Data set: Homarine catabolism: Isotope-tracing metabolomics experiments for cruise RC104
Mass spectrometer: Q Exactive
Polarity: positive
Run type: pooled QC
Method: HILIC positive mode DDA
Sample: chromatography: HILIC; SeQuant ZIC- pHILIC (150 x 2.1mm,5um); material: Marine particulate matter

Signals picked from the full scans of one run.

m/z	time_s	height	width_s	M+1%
112.0509	1425	1.3e4	44	-
153.0771	1425	6.7e3	7	-
77.0393	1426	2.5e4	8	-
392.8555	1426	2.4e4	12	-
350.8987	1426	2.3e4	10	-
416.8704	1426	1.9e4	12	-
436.8454	1426	1.7e4	10	-
117.9814	1426	1.6e4	39	-
217.1069	1426	1.2e4	106	-
144.0310	1426	1.1e4	26	-
376.8779	1426	1.0e4	7	-
233.1204	1426	8.5e3	33	-
458.8276	1428	2.7e4	7	-
134.0125	1428	1.5e4	49	-
98.9906	1428	1.3e4	16	-
482.8423	1428	1.1e4	8	-
101.0795	1428	6.5e3	11	-
99.9710	1429	2.1e4	51	-
88.0234	1429	1.4e4	7	-
127.0867	1429	1.0e4	43	-
138.0663	1429	9.3e3	5	-
110.0604	1429	8.3e3	15	-
132.1020	1429	7.1e3	11	-
304.2481	1430	1.8e4	43	-
273.1266	1430	1.7e4	40	-
112.0760	1430	1.1e4	43	-
200.0343	1430	1.0e4	60	-
144.1383	1432	1.3e4	63	-
114.0665	1433	1.6e4	9	-
213.9246	1433	1.1e4	63	-
140.0169	1434	3.6e4	26	-
797.8028	1434	1.5e4	6	-
98.0605	1434	1.1e4	22	-
214.1473	1434	9.0e3	67	-
392.2874	1434	8.2e3	159	-
165.0121	1435	4.5e4	19	-
77.0392	1435	3.9e4	15	-
80.9804	1435	2.3e4	18	-
112.0954	1435	1.9e4	67	-
96.0449	1435	1.7e4	45	-
139.9630	1435	1.5e4	11	-
96.0561	1435	1.3e4	10	-
126.0663	1435	1.0e4	28	-
123.0073	1437	6.6e4	34	-
179.0104	1437	3.7e4	20	-
113.0712	1437	3.1e4	26	-
117.0661	1437	2.9e4	14	-
123.0555	1437	2.8e4	19	-
92.0371	1437	2.4e4	8	-
142.9963	1437	2.3e4	16	-
142.9481	1437	1.6e4	7	-
504.8368	1437	1.3e4	11	-
142.0056	1438	4.1e4	24	-
184.9613	1438	3.0e4	15	-
128.9788	1438	2.3e4	8	-
118.0058	1438	1.8e4	15	-
228.9510	1439	4.1e4	10	-
245.0954	1439	4.1e4	57	-
112.0872	1439	2.4e4	11	-
145.0972	1439	2.0e4	47	-
146.9255	1439	2.0e4	8	-
188.9482	1439	1.9e4	9	-
86.0800	1439	1.8e4	13	-
175.0536	1439	1.8e4	8	-
180.9396	1440	6.1e4	25	-
122.0714	1440	3.7e4	12	-
128.9301	1440	3.4e4	6	-
114.1110	1440	3.2e4	201	-
102.5359	1440	2.6e4	11	-
180.9896	1440	2.3e4	16	-
90.0555	1440	2.0e4	14	-
227.9704	1440	1.6e4	10	-
78.9563	1441	4.0e4	30	-
69.0454	1441	2.1e4	19	-
226.9044	1442	3.6e4	6	-
290.8840	1442	3.2e4	7	-
89.0715	1442	2.5e4	24	-
80.0501	1442	2.0e4	11	-
112.0621	1443	4.5e4	37	-
250.9330	1443	3.9e4	21	-
336.8980	1443	2.4e4	8	-
80.9484	1443	1.8e4	10	-
161.9988	1444	6.9e4	30	-
198.1852	1444	5.5e4	6	-
356.8972	1444	4.8e4	18	-
294.9125	1444	3.5e4	12	-
128.9749	1444	3.1e4	8	-
107.0706	1444	2.5e4	12	-
254.9131	1445	3.8e4	15	-
91.0422	1445	3.7e4	55	-
640.8293	1445	3.5e4	7	-
128.9770	1445	3.3e4	7	-
91.5428	1446	4.9e4	9	-
614.7981	1446	3.5e4	15	-
142.0039	1446	3.2e4	16	-
245.9273	1446	2.7e4	18	-
60.0645	1446	2.7e4	13	-
234.0770	1446	2.4e4	11	-
105.0451	1447	3.0e4	20	-
400.8698	1447	3.0e4	8	-
63.0087	1448	3.5e4	10	-
62.9917	1448	3.0e4	16	-
128.9730	1449	6.6e4	16	-
187.9781	1449	4.4e4	17	-
608.7940	1449	3.1e4	9	-
210.0584	1449	2.9e4	42	-
129.0580	1450	5.2e4	7	-
480.8480	1450	4.6e4	17	-
186.9565	1450	4.1e4	15	-
99.0557	1450	3.3e4	24	-
62.9731	1450	2.8e4	24	-
140.0819	1451	5.5e4	18	-
94.5472	1451	4.4e4	4	-
83.0381	1451	3.8e4	17	-
391.2839	1451	3.6e4	18	-
444.8532	1451	2.9e4	13	-
160.9648	1452	5.6e4	12	-
124.0969	1452	3.8e4	12	-
656.8336	1452	3.2e4	8	-
215.0866	1453	6.5e4	25	-
770.3118	1453	6.2e4	12	-
159.0304	1453	6.1e4	39	-
286.9281	1454	6.2e4	12	-
110.0716	1454	4.2e4	54	-
564.8301	1455	6.2e4	9	-
755.8131	1455	4.7e4	16	-
359.8808	1456	6.6e4	22	-
378.8791	1456	6.4e4	16	-
594.8020	1457	4.8e4	5	-
184.9200	1457	3.8e4	5	-
129.0906	1458	4.9e4	22	-
219.0473	1458	4.2e4	29	-
128.8497	1459	6.2e4	25	-
246.9114	1459	3.7e4	6	-
214.9400	1460	6.4e4	10	-
766.8054	1461	3.5e4	8	-
169.0614	1462	3.8e4	8	-
166.0462	1462	3.4e4	6	-
235.1068	1463	4.5e4	7	-
149.0234	1464	4.6e4	5	-
99.5315	1465	6.5e4	3	-
128.8183	1465	3.9e4	4	-
113.0713	1465	3.8e4	7	-
145.9800	1465	3.7e4	6	-
65.0136	1466	5.6e4	8	-
702.8300	1466	5.0e4	9	-
447.3481	1467	6.9e4	12	-
128.9763	1467	6.5e4	12	-
694.5446	1467	4.0e4	4	-
169.5146	1468	5.3e4	7	-
572.8200	1469	6.5e4	12	-
216.0944	1470	5.8e4	86	-
709.7840	1471	6.2e4	13	-
278.1014	1471	4.9e4	10	-
87.0559	1472	5.8e4	12	-
766.8047	1473	6.9e4	7	-
212.0740	1474	5.3e4	11	-
870.7027	1476	7.0e4	8	-
63.1118	1476	5.3e4	7	-
750.3043	1476	5.2e4	6	-
128.9315	1477	7.0e4	33	-
519.8253	1477	6.0e4	14	-
62.9916	1477	4.9e4	23	-
234.7282	1477	4.7e4	6	-
63.0087	1477	4.3e4	8	-
86.0844	1478	6.4e4	31	-
447.3483	1479	5.8e4	6	-
791.3256	1480	6.6e4	4	-
418.8472	1481	6.4e4	7	-
251.9443	1481	4.7e4	5	-
129.0905	1482	7.1e4	4	-
525.8989	1482	6.7e4	7	-
666.3224	1482	6.5e4	8	-
128.9296	1485	6.6e4	7	-
168.8304	1485	6.3e4	5	-
63.0087	1485	5.6e4	12	-
699.7962	1485	5.5e4	5	-
507.3758	1486	7.1e4	11	-
571.3475	1486	6.4e4	7	-
447.3478	1487	6.2e4	8	-
876.2776	1487	4.8e4	6	-
477.8469	1488	7.0e4	9	-
128.9924	1488	5.8e4	8	-
84.9642	1488	5.3e4	12	-
531.8321	1489	6.8e4	7	-
518.3670	1489	6.6e4	18	-
128.9842	1489	5.6e4	6	-
864.8167	1491	5.2e4	7	-
886.7986	1491	4.4e4	6	-
